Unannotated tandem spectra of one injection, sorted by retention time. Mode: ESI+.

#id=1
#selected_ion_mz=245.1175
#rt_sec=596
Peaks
• 245.120	9999
• 240.955	603
• 239.929	578
• 238.916	1783
• 234.861	754
• 231.947	678
• 228.085	503
• 224.960	477
• 221.929	628
• 221.142	1055
• 219.076	1356
• 219.034	980
• 215.913	779
• 214.060	553
• 212.145	3391
• 212.017	603
• 204.894	653
• 203.077	528
• 192.115	729
• 189.098	854
• 189.053	2085
• 175.048	804
• 172.089	503
• 161.029	628
• 159.084	1055
• 158.107	528
• 134.072	704
• 131.050	954

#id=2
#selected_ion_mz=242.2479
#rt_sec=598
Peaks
• 242.251	9999
• 239.936	1257
• 239.080	1600
• 228.935	857
• 223.201	1028
• 220.909	800
• 219.963	1086
• 219.078	1428
• 218.068	1200
• 215.062	1485
• 212.914	1999
• 211.072	1200
• 203.068	1999
• 202.149	1428
• 202.126	1028
• 197.016	1371
• 189.058	6284
• 177.052	1371
• 175.037	1886
• 174.985	1886
• 174.912	2057
• 173.061	1315
• 171.036	1371
• 159.046	1257
• 159.021	1485
• 143.045	1428
• 131.049	3371
• 130.084	1714

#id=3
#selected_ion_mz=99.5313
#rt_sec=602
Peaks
• 97.011	9999
• 88.022	4126
• 88.004	7778

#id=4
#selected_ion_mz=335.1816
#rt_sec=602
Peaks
• 335.177	9999
• 333.202	2097
• 317.281	806
• 315.038	806
• 314.882	1169
• 299.902	846
• 279.861	1089
• 279.057	887
• 262.072	726
• 261.222	1290
• 261.064	1733
• 257.149	846
• 245.138	1693
• 244.969	806
• 241.219	2016
• 241.181	1089
• 227.123	968
• 221.030	2258
• 220.930	1089
• 203.035	1330
• 199.035	887
• 190.081	726
• 167.005	766
• 165.136	1572
• 156.142	1250
• 155.040	927
• 123.013	968
• 95.082	1008

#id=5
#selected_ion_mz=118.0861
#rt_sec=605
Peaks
• 118.086	9999
• 114.956	1139

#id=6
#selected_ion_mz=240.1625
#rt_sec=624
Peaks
• 235.082	763
• 233.931	668
• 227.152	740
• 226.151	9999
• 226.114	597
• 219.138	787
• 218.149	1456
• 217.147	5512
• 212.188	597
• 208.134	1360
• 185.041	668
• 182.192	597
• 173.064	763
• 167.022	5869
• 149.012	8207
• 148.938	763
• 142.980	525
• 137.964	525
• 134.993	597
• 131.991	597
• 130.999	3603
• 116.986	1026
• 112.993	597
• 109.098	477
• 98.975	620
• 97.100	644
• 96.086	573
• 81.069	501

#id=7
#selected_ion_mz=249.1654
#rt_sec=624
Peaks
• 210.010	1509
• 209.139	1078
• 208.013	1853
• 207.979	776
• 205.011	776
• 200.995	819
• 191.997	3188
• 191.033	1594
• 191.007	819
• 190.000	9999
• 188.000	991
• 187.002	5346
• 159.990	1034
• 158.974	1422
• 157.980	1594
• 153.160	1466
• 152.971	991
• 148.985	1379
• 145.964	905
• 134.959	948
• 125.070	991
• 123.120	1681
• 117.960	646
• 115.967	646
• 97.098	733
• 95.083	2500
• 83.083	991
• 81.070	1293

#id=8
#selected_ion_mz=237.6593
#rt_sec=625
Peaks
• 235.160	630
• 229.159	871
• 226.153	9999
• 226.071	540
• 222.103	721
• 218.215	480
• 217.147	7416
• 209.188	450
• 208.143	2071
• 199.133	1171
• 167.023	2012
• 166.103	871
• 149.013	5405
• 131.002	2402
• 109.100	991
• 109.079	480
• 97.104	1321
• 81.070	991

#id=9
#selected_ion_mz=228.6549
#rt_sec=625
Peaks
• 226.149	1323
• 217.129	1373
• 214.072	1176
• 213.054	5293
• 212.065	1373
• 201.088	1128
• 201.054	2401
• 194.052	1176
• 187.081	1912
• 187.040	6275
• 186.067	2353
• 185.056	1128
• 185.031	1471
• 183.078	1765
• 175.041	9999
• 173.065	1422
• 171.044	2353
• 169.067	2010
• 167.082	1275
• 167.025	2206
• 159.044	3481
• 145.960	1226
• 133.029	1422
• 131.047	3529
• 131.003	1618
• 125.963	1128
• 117.068	1471
• 116.061	1226

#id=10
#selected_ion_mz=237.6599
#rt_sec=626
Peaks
• 230.908	521
• 226.153	9818
• 217.147	9999
• 217.116	547
• 213.947	547
• 208.135	1094
• 172.030	599
• 167.023	2707
• 149.012	5234
• 132.007	547
• 130.999	2057
• 123.120	859
• 119.002	547
• 96.087	755

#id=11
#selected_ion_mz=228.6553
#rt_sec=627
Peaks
• 226.151	1780
• 217.146	1518
• 214.064	3036
• 213.968	1413
• 213.056	3403
• 202.055	1728
• 201.057	1518
• 200.115	1466
• 187.042	4817
• 186.980	1570
• 183.085	1518
• 181.953	1989
• 178.973	1361
• 176.986	1466
• 175.041	9999
• 173.099	2460
• 167.022	1780
• 163.933	1309
• 160.045	1309
• 159.046	1309
• 155.085	2198
• 147.041	2722
• 145.953	1518
• 141.070	2304
• 131.047	1885
• 120.991	2564
• 101.965	1622
• 93.020	1570

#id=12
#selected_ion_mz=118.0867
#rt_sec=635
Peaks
• 118.086	9999
• 115.531	939

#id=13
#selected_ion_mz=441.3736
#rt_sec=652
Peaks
• 441.378	9999
• 432.938	648
• 421.832	567
• 399.983	1255
• 378.807	1174
• 367.822	1255
• 353.795	688
• 347.116	931
• 339.980	769
• 332.112	931
• 314.980	1012
• 312.171	526
• 287.240	688
• 273.010	810
• 269.225	1377
• 260.905	1214
• 231.863	810
• 221.110	688
• 215.180	648
• 211.914	890
• 199.142	890
• 195.130	850
• 177.166	810
• 174.062	810
• 163.907	1093
• 158.099	1620
• 139.142	648
• 115.966	890

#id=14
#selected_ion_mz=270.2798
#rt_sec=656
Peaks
• 270.282	9999
• 254.013	548
• 251.239	774
• 235.060	774
• 228.130	774
• 227.117	710
• 210.093	613
• 205.989	581
• 193.092	1355
• 190.128	677
• 157.930	581

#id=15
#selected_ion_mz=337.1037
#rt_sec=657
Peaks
• 337.104	9999
• 335.339	675
• 335.287	675
• 335.204	1393
• 335.136	675
• 330.848	1012
• 319.300	2363
• 318.960	928
• 310.879	717
• 310.849	759
• 308.852	801
• 303.205	2068
• 291.843	844
• 282.270	759
• 282.123	801
• 269.194	801
• 254.874	1393
• 252.265	1012
• 235.241	1434
• 229.086	928
• 220.889	801
• 203.188	1097
• 159.047	801
• 157.005	1182
• 145.098	1139
• 126.102	717
• 81.069	2868
• 80.952	675

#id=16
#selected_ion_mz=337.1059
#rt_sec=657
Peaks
• 337.109	9999
• 335.265	837
• 314.980	586
• 314.816	962
• 313.087	544
• 311.882	502
• 310.856	586
• 300.216	837
• 290.867	879
• 268.906	711
• 257.840	837
• 256.918	627
• 254.248	795
• 242.850	795
• 230.091	879
• 229.093	1004
• 224.965	1171
• 211.113	837
• 204.146	879
• 175.147	711
• 124.090	1297
• 121.100	1130
• 115.965	711

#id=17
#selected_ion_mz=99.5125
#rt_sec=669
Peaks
• 99.511	4650
• 97.010	9999
• 91.508	1628
• 88.003	4030

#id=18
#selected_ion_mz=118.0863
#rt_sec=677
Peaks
• 118.087	9999
• 88.002	1028

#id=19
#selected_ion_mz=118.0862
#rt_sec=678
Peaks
• 118.087	9999
• 115.962	424

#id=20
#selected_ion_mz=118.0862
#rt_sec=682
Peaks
• 118.086	9999
• 76.931	272

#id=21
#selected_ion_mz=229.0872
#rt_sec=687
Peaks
• 229.088	9999
• 217.871	222
• 217.078	185
• 215.116	268
• 214.062	1748
• 213.140	185
• 213.055	675
• 212.991	204
• 211.080	157
• 204.992	157
• 201.083	296
• 188.976	296
• 187.042	1055
• 187.005	278
• 185.059	185
• 175.040	870
• 173.066	204
• 160.049	268
• 158.071	259
• 152.041	259
• 148.088	157
• 147.042	213
• 145.952	194
• 143.036	268
• 133.028	157
• 130.078	222
• 123.094	204
• 118.076	268

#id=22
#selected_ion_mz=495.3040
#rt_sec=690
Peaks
• 495.306	9999
• 491.301	459
• 486.698	528
• 479.752	482
• 454.728	436
• 449.009	504
• 447.727	459
• 446.722	504
• 412.819	642
• 403.200	780
• 378.097	436
• 375.722	413
• 375.090	619
• 363.977	390
• 354.722	619
• 346.784	482
• 338.877	573
• 283.188	688
• 267.104	528
• 267.057	573
• 266.900	757
• 266.089	436
• 265.086	482
• 252.870	528
• 214.844	504
• 157.087	550
• 156.893	459
• 117.958	436

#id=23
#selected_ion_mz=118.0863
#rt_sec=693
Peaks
• 118.086	9999
• 77.927	402

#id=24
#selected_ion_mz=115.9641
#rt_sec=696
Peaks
• 115.964	9999
• 94.941	613
• 74.936	3742

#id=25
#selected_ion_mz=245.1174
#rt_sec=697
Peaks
• 245.120	9999
• 242.263	1004
• 240.871	586
• 238.918	711
• 238.882	1841
• 235.897	1130
• 233.897	879
• 226.115	1339
• 216.074	1297
• 213.087	1046
• 203.098	1004
• 199.110	544
• 196.926	1339
• 192.875	711
• 189.056	1213
• 188.076	1548
• 188.017	711
• 187.105	586
• 187.052	837
• 177.061	1422
• 159.040	711
• 145.979	711
• 131.047	1046
• 124.084	711
• 122.964	502
• 107.972	1088

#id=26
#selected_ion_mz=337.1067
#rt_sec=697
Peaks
• 337.105	9999
• 303.721	358
• 294.838	782
• 291.892	782
• 290.842	358
• 288.725	782
• 288.079	456
• 260.121	358
• 250.876	521
• 243.892	716
• 240.233	977
• 230.870	814
• 205.200	586
• 201.162	619
• 200.859	586
• 198.136	847
• 171.034	749
• 142.122	814
• 133.927	424
• 125.096	1009
• 117.959	782
• 85.101	945

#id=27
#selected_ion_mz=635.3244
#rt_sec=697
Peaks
• 635.325	9999
• 591.263	142
• 564.303	138
• 563.304	276
• 562.449	142
• 562.291	474
• 561.289	1249
• 535.317	129
• 535.279	245
• 533.246	418
• 519.247	276
• 515.230	181
• 508.247	125
• 489.261	194
• 484.698	129
• 474.248	146
• 461.226	336
• 460.230	159
• 459.220	129
• 448.216	155
• 447.218	336
• 443.193	125
• 434.226	155
• 433.237	271
• 419.226	164
• 386.763	125
• 340.299	125
• 267.124	142

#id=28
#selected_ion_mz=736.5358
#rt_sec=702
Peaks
• 736.536	9999
• 734.610	340
• 733.300	296
• 727.065	285
• 698.261	263
• 680.900	274
• 654.665	307
• 648.493	209
• 631.587	285
• 613.518	209
• 599.439	209
• 597.467	318
• 583.597	231
• 538.700	209
• 537.005	231
• 505.734	231
• 488.884	263
• 465.059	274
• 462.209	263
• 411.746	285
• 411.163	220
• 321.198	198
• 308.290	220
• 291.721	274
• 272.829	220
• 247.967	285
• 184.075	296
• 181.081	318

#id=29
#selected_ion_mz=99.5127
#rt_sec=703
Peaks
• 98.001	9999
• 88.004	4262
• 87.993	4589
• 79.001	5737
• 74.938	5244

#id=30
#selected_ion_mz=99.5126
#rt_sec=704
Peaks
• 99.513	9999
• 98.000	4921
• 97.017	8920
• 79.997	3691

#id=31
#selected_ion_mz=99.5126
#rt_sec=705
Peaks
• 97.009	8066
• 92.933	2954
• 88.004	9999

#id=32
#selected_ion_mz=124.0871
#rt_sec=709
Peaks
• 124.087	9999
• 84.044	91

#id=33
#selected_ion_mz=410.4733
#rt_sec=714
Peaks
• 410.471	9999
• 395.773	280
• 390.205	294
• 370.932	519
• 370.156	463
• 368.831	252
• 362.779	168
• 359.195	309
• 340.845	365
• 340.802	252
• 339.173	280
• 326.219	337
• 284.247	449
• 252.071	309
• 240.884	238
• 176.033	435
• 174.994	365
• 139.988	266
• 139.131	309
• 127.126	252
• 109.104	393
• 95.080	309

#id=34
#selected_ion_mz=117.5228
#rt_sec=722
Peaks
• 94.948	9999
• 76.926	7272

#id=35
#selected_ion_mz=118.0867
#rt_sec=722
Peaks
• 118.086	9999
• 94.944	559

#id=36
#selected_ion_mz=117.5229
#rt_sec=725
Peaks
• 112.099	7351
• 104.940	6761
• 85.093	9999
• 75.937	4410

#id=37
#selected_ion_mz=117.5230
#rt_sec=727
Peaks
• 115.963	8999
• 76.931	9999

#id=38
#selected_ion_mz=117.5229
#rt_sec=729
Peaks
• 117.962	3857
• 117.076	2287
• 116.972	9999

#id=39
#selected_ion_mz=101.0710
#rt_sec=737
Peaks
• 101.071	9999
• 98.009	898

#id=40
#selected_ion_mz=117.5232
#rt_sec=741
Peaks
• 115.964	9475
• 94.938	6053
• 76.934	9999
• 76.037	6582

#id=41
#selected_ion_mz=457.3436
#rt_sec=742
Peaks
• 457.346	9999
• 455.437	621
• 455.315	435
• 454.898	621
• 435.202	621
• 419.705	714
• 416.495	683
• 386.762	559
• 386.247	807
• 370.791	807
• 364.246	621
• 362.760	901
• 345.214	1305
• 345.181	497
• 304.846	931
• 286.757	497
• 251.107	528
• 233.095	590
• 229.084	559
• 198.008	870
• 184.875	435
• 182.935	776
• 123.079	714
• 120.967	2361
• 98.986	994
• 95.055	994
• 90.978	807
• 82.945	683

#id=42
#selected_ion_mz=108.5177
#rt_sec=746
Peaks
• 108.517	9999
• 98.014	7138
• 80.471	2856

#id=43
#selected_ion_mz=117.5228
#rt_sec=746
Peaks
• 104.940	9999
• 94.943	9286

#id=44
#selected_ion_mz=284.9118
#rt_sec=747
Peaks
• 283.289	2583
• 283.159	1107
• 283.128	812
• 281.893	1402
• 279.906	6752
• 264.894	849
• 263.894	2878
• 262.901	2066
• 262.070	775
• 261.893	9999
• 258.888	701
• 256.885	3432
• 251.911	2066
• 243.891	1550
• 243.120	627
• 238.843	849
• 233.902	2140
• 232.861	812
• 228.896	1623
• 220.877	922
• 217.878	959
• 216.920	2435
• 215.899	1033
• 210.882	1476
• 157.006	959
• 141.071	1144
• 116.972	1070
• 80.945	996

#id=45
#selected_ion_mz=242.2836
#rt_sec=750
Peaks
• 242.287	9999
• 229.088	4038
• 228.040	1922
• 215.158	2212
• 215.066	2500
• 213.055	2595
• 211.074	2788
• 203.890	2019
• 202.898	1827
• 202.060	1731
• 199.098	2019
• 193.880	2788
• 189.051	2981
• 187.041	1922
• 181.077	1058
• 175.123	2307
• 175.028	2693
• 174.989	2403
• 173.059	1153
• 167.145	1634
• 160.079	2595
• 143.087	4614
• 133.970	1827
• 116.972	1634
• 115.966	2019
• 115.049	3076
• 90.975	2981
• 74.936	2693

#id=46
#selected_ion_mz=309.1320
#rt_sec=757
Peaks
• 309.132	9999
• 307.211	867
• 284.989	822
• 282.846	867
• 268.301	822
• 267.144	867
• 267.101	1233
• 265.048	1005
• 251.061	1096
• 240.894	913
• 225.912	1050
• 225.170	776
• 218.906	959
• 211.070	548
• 192.093	1461
• 140.904	731
• 138.908	1416

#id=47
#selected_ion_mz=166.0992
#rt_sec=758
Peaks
• 166.100	9999
• 149.106	902
• 148.091	526
• 147.091	677
• 138.098	413
• 137.973	1090
• 137.111	827
• 125.082	1918
• 124.088	3271
• 122.075	1241
• 121.052	865
• 120.971	940
• 107.008	489
• 83.060	865

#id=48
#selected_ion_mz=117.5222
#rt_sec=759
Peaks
• 104.941	9631
• 98.952	5186
• 76.936	9999

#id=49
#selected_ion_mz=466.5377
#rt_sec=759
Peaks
• 466.537	9999
• 464.156	365
• 429.983	654
• 425.354	346
• 424.443	423
• 418.808	327
• 399.157	442
• 393.675	308
• 379.337	327
• 374.983	327
• 360.868	346
• 342.776	423
• 303.890	481
• 288.142	404
• 279.232	500
• 268.853	461
• 265.810	558
• 261.218	327
• 255.113	327
• 249.809	635
• 242.285	538
• 212.207	423
• 200.943	423
• 192.242	288
• 184.892	308
• 162.885	288

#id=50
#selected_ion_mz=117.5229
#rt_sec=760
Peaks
• 76.932	9999

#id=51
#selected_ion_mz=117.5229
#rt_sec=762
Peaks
• 96.041	9999
• 76.932	7999

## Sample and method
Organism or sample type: Citrus sinensis
Instrument: maXis 4G
Preparation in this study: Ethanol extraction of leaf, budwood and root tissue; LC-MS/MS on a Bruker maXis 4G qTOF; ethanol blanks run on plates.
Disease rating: 4
Setting: orchard grove
Strain: Parson Brown scion
Material: Budwood
Health: Sick
Extract: ethanol
Genotype: rootstock Sour Orange
Dataset: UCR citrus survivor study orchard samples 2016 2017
